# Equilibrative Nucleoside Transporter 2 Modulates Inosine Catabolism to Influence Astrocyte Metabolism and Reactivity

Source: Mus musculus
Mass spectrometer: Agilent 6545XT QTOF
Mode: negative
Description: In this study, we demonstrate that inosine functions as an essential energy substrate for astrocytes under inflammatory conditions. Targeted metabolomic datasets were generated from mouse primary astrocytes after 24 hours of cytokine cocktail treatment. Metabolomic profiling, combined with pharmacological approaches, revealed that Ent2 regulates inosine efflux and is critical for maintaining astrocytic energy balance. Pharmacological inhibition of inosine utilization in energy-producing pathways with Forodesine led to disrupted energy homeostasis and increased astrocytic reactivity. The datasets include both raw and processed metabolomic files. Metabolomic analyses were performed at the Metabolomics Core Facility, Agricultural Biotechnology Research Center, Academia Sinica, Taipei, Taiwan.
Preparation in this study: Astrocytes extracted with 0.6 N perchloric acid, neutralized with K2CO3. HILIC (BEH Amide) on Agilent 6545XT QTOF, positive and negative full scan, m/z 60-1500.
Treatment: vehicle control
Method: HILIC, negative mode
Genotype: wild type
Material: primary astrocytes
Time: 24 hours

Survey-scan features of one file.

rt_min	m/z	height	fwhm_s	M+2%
0.21	98.9	7.2e3	4	-
0.22	100.9	1.9e3	4	-
0.23	83.0	4.5e2	4	-
0.31	234.0	4.2e2	41	-
0.39	73.0	4.2e2	35	-
0.40	99.0	3.5e2	8	-
0.47	131.0	3.7e2	8	-
0.79	655.5	8.3e2	3	-
0.80	627.5	7.2e2	3	-
0.80	695.3	4.9e2	2	-
0.82	165.0	5.8e2	2	-
0.82	59.0	4.8e3	3	-
0.82	222.9	3.0e3	2	-
0.82	374.2	1.7e3	2	-
0.82	434.3	9.9e2	2	-
0.82	417.3	8.0e2	2	-
0.82	239.1	5.0e2	2	-
0.83	389.3	3.9e3	2	-
0.83	293.2	1.9e3	3	-
0.84	265.1	3.1e3	3	-
0.85	473.2	9.3e2	3	-
0.86	102.0	5.0e2	6	-
0.89	215.9	8.0e3	4	-
0.89	217.9	5.4e3	3	-
0.89	198.9	4.1e3	3	-
0.89	451.9	2.6e3	3	-
0.89	200.9	2.3e3	3	-
0.89	449.9	2.1e3	3	-
0.89	453.9	1.1e3	3	-
0.89	219.9	7.3e2	4	-
0.89	568.9	5.8e2	3	-
0.89	1038.8	4.3e2	2	-
0.89	570.9	4.0e2	2	-
0.89	687.9	3.7e2	3	-
0.89	566.9	3.5e2	2	-
0.90	334.9	5.1e2	2	-
0.90	1155.8	4.3e2	2	-
0.91	283.3	9.7e2	2	-
0.92	255.2	6.7e3	2	-
0.92	199.2	3.7e3	2	-
0.92	322.8	1.4e3	3	-
0.92	320.8	1.3e3	4	-
0.93	338.8	6.2e2	19	-
0.95	201.0	5.9e2	9	-
0.96	217.0	5.9e2	6	-
0.96	173.0	4.7e2	8	-
1.10	336.8	8.2e2	14	-
1.12	102.0	3.6e2	11	-
1.14	69.0	2.2e4	11	-
1.22	215.9	3.9e3	5	-
1.22	451.9	8.7e2	3	-
1.23	220.9	2.4e4	5	-
1.23	217.9	2.5e3	4	-
1.23	198.9	2.1e3	4	-
1.23	200.9	1.1e3	4	-
1.23	456.8	7.8e2	3	-
1.23	454.9	5.4e2	2	-
1.23	342.8	4.4e2	3	-
1.24	222.9	1.4e4	5	-
1.24	236.9	2.4e3	4	-
1.24	201.0	5.8e2	4	-
1.25	83.0	2.7e5	4	-
1.25	85.0	7.0e4	4	-
1.25	67.0	1.1e4	4	-
1.25	69.0	4.0e3	4	-
1.25	238.9	1.6e3	5	-
1.26	98.9	4.0e6	5	-
1.26	100.9	1.2e6	5	-
1.26	114.0	5.6e3	4	-
1.26	224.9	1.8e3	4	-
1.26	59.0	7.4e2	5	-
1.27	62.0	6.6e3	3	-
1.27	255.2	4.6e3	3	-
1.27	77.0	3.4e3	4	-
1.27	249.0	2.3e3	46	-
1.27	217.0	5.1e2	2	-
1.27	199.2	1.3e4	1	-
1.27	283.3	1.0e3	4	-
1.27	113.0	1.0e3	10	-
1.27	141.0	8.4e2	3	-
1.27	227.2	6.2e2	3	-
1.27	146.0	4.9e2	3	-
1.28	229.0	4.6e3	2	-
1.28	171.1	2.1e3	1	-
1.28	344.0	1.9e3	2	-
1.29	157.1	2.8e3	2	-
1.41	77.0	4.0e2	7	-
1.42	239.0	1.4e3	3	-
1.42	171.1	1.3e3	5	-
1.45	80.9	7.4e2	6	-
1.46	78.9	6.9e2	6	-
1.47	239.0	4.0e3	2	-
1.47	229.0	9.0e2	5	-
1.49	344.0	6.7e2	6	-
1.52	239.0	7.6e3	5	8
1.52	124.0	1.9e3	6	-
1.52	130.0	1.1e3	7	-
1.52	208.0	3.7e2	3	-
1.54	80.0	5.3e2	7	-
1.54	72.0	4.3e2	6	-
